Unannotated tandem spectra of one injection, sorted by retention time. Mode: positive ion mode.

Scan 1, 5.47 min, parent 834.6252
- strong (> 15 %): 355.2640 373.2742 374.2781 426.3209 431.2771
- weak (≤ 15 %): 337.2508 356.2684 357.2692 375.2792 391.2854 392.2916 427.3230 428.3278 429.2607 432.2806 817.5797 818.5914

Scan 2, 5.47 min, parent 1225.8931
- strong (> 15 %): 373.2737 817.5815 818.5846
- weak (≤ 15 %): 355.2637 356.2673 374.2768 391.2849 392.2869 781.5610 799.5717 800.5757 819.5875 820.5919

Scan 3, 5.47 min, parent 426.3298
- strong (> 15 %): 355.2636 356.2656
- weak (≤ 15 %): 93.0691 105.0701 107.0855 121.1016 131.0884 135.1167 145.1002 147.1172 157.1011 159.1170 161.1331 173.1329 185.1337 187.1453 193.1212 199.1487 213.1638 221.1541 227.1436 227.1787 245.1539 246.1560 247.1698 254.2035 259.1732 261.1865 273.1884 319.2431 337.2537 357.2733 373.2748 393.2121 411.2200 412.2247

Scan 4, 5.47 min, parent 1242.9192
- strong (> 15 %): 426.3223 427.3212 431.2759 817.5821 818.5845 819.5866 834.6100 835.6111 839.5633 840.5656
- weak (≤ 15 %): 325.1147 355.2620 373.2733 374.2773 391.2845 420.2817 424.3067 432.2779 593.3821 799.5718 820.5818 836.6191 841.5706

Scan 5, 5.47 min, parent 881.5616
- strong (> 15 %): 355.2640 356.2679 357.2776 373.2744 374.2780
- weak (≤ 15 %): 337.2579 339.2686 358.2841 359.2819 375.2876 391.2810 431.2717 471.2235 473.2866 475.3390 783.5754

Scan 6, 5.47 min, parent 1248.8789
- strong (> 15 %): 431.2762 839.5630 840.5665 841.5720
- weak (≤ 15 %): 426.3251 427.3314 428.3293 432.2802 817.5828 818.5812 819.5900 835.6036 842.5728

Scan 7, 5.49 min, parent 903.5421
- strong (> 15 %): 397.2710 398.2749 431.2766 432.2813 491.2286 492.2366
- weak (≤ 15 %): 111.0792 243.1145 355.2645 356.2568 373.2766 374.2723 381.3138 413.2695 414.2664 433.2816 449.2907 493.2301 495.2495 495.2917 497.2373 499.2382 511.2277 589.2955 805.5538

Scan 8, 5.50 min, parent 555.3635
- strong (> 15 %): 142.9384 357.2785 358.2827
- weak (≤ 15 %): 107.0862 109.1020 119.0865 135.1189 145.1009 147.1186 149.1328 157.0591 163.1493 165.0485 175.1476 177.1640 179.1054 181.0884 191.1449 195.1379 201.1657 215.1811 223.1008 249.1834 266.1718 321.2613 333.2083 339.2680 340.2708 356.2715 395.2242 396.2236 413.2390 493.1988 498.3031 511.2032 553.3455

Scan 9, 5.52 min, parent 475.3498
- strong (> 15 %): 107.0857 145.1003 159.1154 355.2598 357.2720 429.2300 431.2761 432.2787 447.2546 465.2479 473.3168
- weak (≤ 15 %): 127.0761 149.1267 151.0765 165.0867 201.1722 203.1802 255.2125 258.2306 267.2084 403.2941 448.2482 458.3692

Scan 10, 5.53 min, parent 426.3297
- strong (> 15 %): 213.1636 355.2625 356.2685
- weak (≤ 15 %): 91.0528 93.0689 105.0713 107.0859 119.0905 121.1005 131.0865 133.1036 135.1171 145.1005 147.1172 159.1167 175.1483 185.1347 191.1045 201.1615 207.1419 215.1802 227.1437 227.1773 229.1587 241.1882 245.1563 246.1576 254.2077 255.1762 255.2128 260.1704 261.1800 273.1818 337.2586 353.2476 373.2758

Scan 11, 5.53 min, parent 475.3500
- strong (> 15 %): 85.0300 107.0872 121.1002 123.0806 123.1163 291.2207 302.2034 357.2845 383.0948 431.2722 432.2865 465.2637 472.2826 473.3138

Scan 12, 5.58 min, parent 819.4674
- strong (> 15 %): 139.0725 203.1760 339.2704 357.2780 361.0750 411.1500

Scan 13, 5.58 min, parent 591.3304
- strong (> 15 %): 180.1023 301.1568 303.1699 343.1644
- weak (≤ 15 %): 124.0751 126.0219 151.0792 165.0889 175.0804 181.1084 189.1287 191.1060 193.1163 299.1398 302.1597 303.1299 304.1860 335.0257 344.1694 345.1711 347.1339 351.1824 464.2217 465.1338 467.2367 468.2519 469.2560 494.2934 515.3310 589.2543 589.2989

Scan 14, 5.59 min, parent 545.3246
- strong (> 15 %): 162.1125 180.1015 255.1514 297.1610 303.1700
- weak (≤ 15 %): 113.0599 123.0417 134.0957 180.0679 181.1031 230.2582 252.1078 255.1149 256.1548 257.1644 272.1555 298.1768 343.1667 345.2305 379.2450 413.2310 417.2024 418.2127 419.2179 420.2344 475.3350 493.9979 543.3240

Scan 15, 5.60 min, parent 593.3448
- strong (> 15 %): 180.1026 303.1712 343.1660
- weak (≤ 15 %): 124.0761 181.1051 301.1562 304.1736 344.1715 468.2491 469.2507

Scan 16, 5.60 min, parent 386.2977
- strong (> 15 %): 67.0544 81.0707 83.0869 95.0863 109.1016 123.1179 165.1633 183.1745
- weak (≤ 15 %): 69.0691 79.0545 85.0291 97.1010 119.0838 123.0831 124.1212 144.1023 145.1085 166.1688 248.0794

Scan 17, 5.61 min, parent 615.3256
- strong (> 15 %): 202.0844 313.1532 314.1572 325.1530
- weak (≤ 15 %): 146.0578 180.1020 188.0690 190.0872 203.0896 269.1310 281.1635 299.1366 311.1331 315.1554 326.1615 367.1632 490.2361 491.2373

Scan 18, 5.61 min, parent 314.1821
- strong (> 15 %): 124.0762 141.0709 169.0641 180.1037 197.0593
- weak (≤ 15 %): 97.9949 103.0563 119.0855 121.0902 129.0688 131.0485 138.0932 142.0767 157.0704 158.0794 160.0462 161.0550 163.0741 165.0524 170.0712 178.0521 186.0667 196.0575 198.0613 201.0918 204.0345 222.0438 229.0848 240.0545

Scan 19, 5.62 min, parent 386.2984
- strong (> 15 %): 81.0705 95.0862 109.1017 123.1181 165.1640 183.1745
- weak (≤ 15 %): 67.0555 79.0549 82.0739 83.0864 85.0297 85.0654 93.0681 97.1020 103.0388 107.0866 109.0657 110.1052 121.0996 144.1054 145.0470 145.1028 161.1315 199.1509 327.2151 357.2739

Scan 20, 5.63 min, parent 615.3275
- strong (> 15 %): 202.0846 313.1535 314.1557 325.1527
- weak (≤ 15 %): 146.0589 190.0866 203.0875 281.1626 315.1603 326.1568 327.1577 367.1631 490.2297 491.2343

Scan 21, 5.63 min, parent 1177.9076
- strong (> 15 %): 357.2796 358.2827 375.2901
- weak (≤ 15 %): 339.2705 359.2869 376.2941 749.5724 750.5771 767.5797

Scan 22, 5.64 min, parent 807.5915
- strong (> 15 %): 357.2803 415.2831 416.2856
- weak (≤ 15 %): 358.2837 359.2861 417.2892 787.5208

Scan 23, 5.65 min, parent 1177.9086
- strong (> 15 %): 357.2793 358.2828 375.2902
- weak (≤ 15 %): 339.2708 359.2856 376.2930 615.3146 749.5699 750.5739 767.5864 785.5912

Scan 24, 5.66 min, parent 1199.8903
- strong (> 15 %): 415.2837 416.2853 807.5756
- weak (≤ 15 %): 357.2895 410.2419 417.2823 593.3208 615.3097 631.2826 639.3146 677.7535 808.5723 809.5800

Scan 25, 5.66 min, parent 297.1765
- strong (> 15 %): 124.0762 125.0836 126.0906 131.0724 154.0748 164.0700 166.0869 180.1030 271.1446
- weak (≤ 15 %): 67.0548 108.0787 109.0649 110.0605 120.0829 121.0950 123.0443 123.0861 132.0826 136.0756 148.0762 150.0611 163.0816 167.0910 177.0830 212.1215 219.1386 237.1072 253.1163 285.1639 295.1541

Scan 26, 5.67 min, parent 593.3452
- strong (> 15 %): 180.1024 303.1708
- weak (≤ 15 %): 124.0760 181.1058 304.1740 305.1813 343.1663 344.1729 345.1799 468.2503 470.2659

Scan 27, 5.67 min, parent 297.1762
- strong (> 15 %): 126.0892 131.0699 154.0757 164.0697 166.0874 180.1025
- weak (≤ 15 %): 83.0866 108.0808 119.0851 120.0816 123.0432 124.0720 125.0831 132.0804 134.0961 136.0760 150.0897 156.1202 159.1200 163.0759 163.1106 168.0715 179.1026 181.1096 212.1236 237.1058 269.1295 271.1251 273.1439 295.1501

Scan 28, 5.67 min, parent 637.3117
- strong (> 15 %): 224.0655 335.1352 347.1367
- weak (≤ 15 %): 123.0435 153.0237 180.1024 225.0705 261.1696 267.1174 313.1509 336.1439 337.1517 345.1511 348.1376 349.1437 351.1437 387.1284 455.2003 459.3491 498.2375 510.2348 515.2126 585.2598 617.2858 621.3116 635.3239 635.4027

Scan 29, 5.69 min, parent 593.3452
- strong (> 15 %): 180.1024 303.1707
- weak (≤ 15 %): 124.0761 181.1060 304.1738 343.1659 344.1718 345.1794 468.2491 469.2529 470.2637

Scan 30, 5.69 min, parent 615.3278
- strong (> 15 %): 202.0840 313.1531 314.1540 325.1523
- weak (≤ 15 %): 146.0580 180.1016 190.0854 203.0884 281.1644 303.1730 315.1669 326.1546 327.1648 367.1617 490.2279 491.2346

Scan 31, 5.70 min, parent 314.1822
- strong (> 15 %): 124.0759 138.0923 141.0692 160.0439 178.0546 180.1025 181.1029 204.0338 222.0458 240.0587
- weak (≤ 15 %): 81.0723 103.0550 106.0662 107.0854 120.0808 121.0887 131.0507 132.0105 136.1112 153.0883 162.0922 166.0850 169.0643 170.0680 176.0393 186.0665 192.0338 196.0581 197.0601 198.0635 201.0876 206.0495 223.0443 224.0610 229.0854 233.0611

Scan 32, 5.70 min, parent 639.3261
- strong (> 15 %): 224.0656 313.1561 335.1343 336.1365 347.1355 637.2981
- weak (≤ 15 %): 137.0961 180.1009 205.1196 209.0831 211.0591 212.0656 225.0729 301.1558 302.1486 303.1666 337.1458 341.1523 345.1553 348.1337 349.1439 365.1429 387.1293 388.1327 389.1432 492.2267 512.2124 513.2169 617.2868 618.3053 619.3036

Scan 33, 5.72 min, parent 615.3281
- strong (> 15 %): 202.0842 313.1524 314.1561 325.1527
- weak (≤ 15 %): 146.0574 180.1024 203.0880 281.1628 303.1685 315.1653 326.1561 329.1163 347.1285 367.1641 490.2314 491.2349

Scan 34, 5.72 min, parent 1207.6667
- strong (> 15 %): 615.3155 616.3185
- weak (≤ 15 %): 313.1552 617.3246 618.3319

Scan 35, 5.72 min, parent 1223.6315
- strong (> 15 %): 615.3125 616.3123 631.2831 632.2825 637.2943
- weak (≤ 15 %): 303.1726 593.3279 617.3362 633.2911 636.2747 638.3010 659.2885 921.4736

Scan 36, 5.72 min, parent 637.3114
- strong (> 15 %): 224.0668 313.1515 335.1339 336.1381 347.1333 387.1332 617.2886
- weak (≤ 15 %): 121.0632 123.0412 180.1021 209.0782 209.1499 221.1526 225.0736 301.1551 314.1565 331.1426 332.1593 337.1459 341.1569 348.1299 349.1070 349.1399 351.1217 388.1316 389.1406 390.1513 462.3408 492.2082 510.2196 512.2159 513.2156 587.2985 618.2982 635.2814 635.3850

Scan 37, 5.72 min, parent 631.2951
- strong (> 15 %): 180.1053 329.1155 347.1277 348.1316 365.1370 452.1856 506.1994 508.2134 629.2963
- weak (≤ 15 %): 181.1201 211.0955 237.1056 262.1602 299.1388 303.1676 313.1519 330.1216 331.1380 341.1219 341.1613 342.1341 345.1465 359.1296 361.1410 366.1408 367.1517 377.1371 413.1541 454.2069 465.2248 499.7006 507.1960 509.2120 512.2023 606.7479 629.3965

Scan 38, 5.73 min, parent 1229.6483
- strong (> 15 %): 615.3164 616.3185 637.2944 638.3002 1225.6233 1226.6230
- weak (≤ 15 %): 303.1741 594.3582 617.3173 618.3076 631.2828 633.2827 635.2838 635.3307 639.3111 640.3073 641.3241 1227.6158

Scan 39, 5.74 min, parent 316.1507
- strong (> 15 %): 180.1032 181.1063 204.0330 222.0438
- weak (≤ 15 %): 67.0577 96.0842 112.0792 120.0796 124.0744 137.0598 138.0920 145.1010 166.0862 167.0917 169.0665 178.0566 193.0538 196.0748 205.0412 206.0497 210.0406 218.0540 224.0612 229.0914 240.0559 242.0720 246.1210 260.0897 304.1705

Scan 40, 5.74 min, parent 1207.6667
- strong (> 15 %): 615.3162 616.3195 617.3250
- weak (≤ 15 %): 613.2944 618.3266

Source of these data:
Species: Homo sapiens
MS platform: maXis
Preparation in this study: Stool extracted overnight at 4 C in 70% methanol with sulfamethoxazole standard, diluted 1:4; Kinetex C18 UPLC, Bruker maxis qTOF, positive mode, data-dependent MS2.
Clinical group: ulcerative colitis
Material: feces
Data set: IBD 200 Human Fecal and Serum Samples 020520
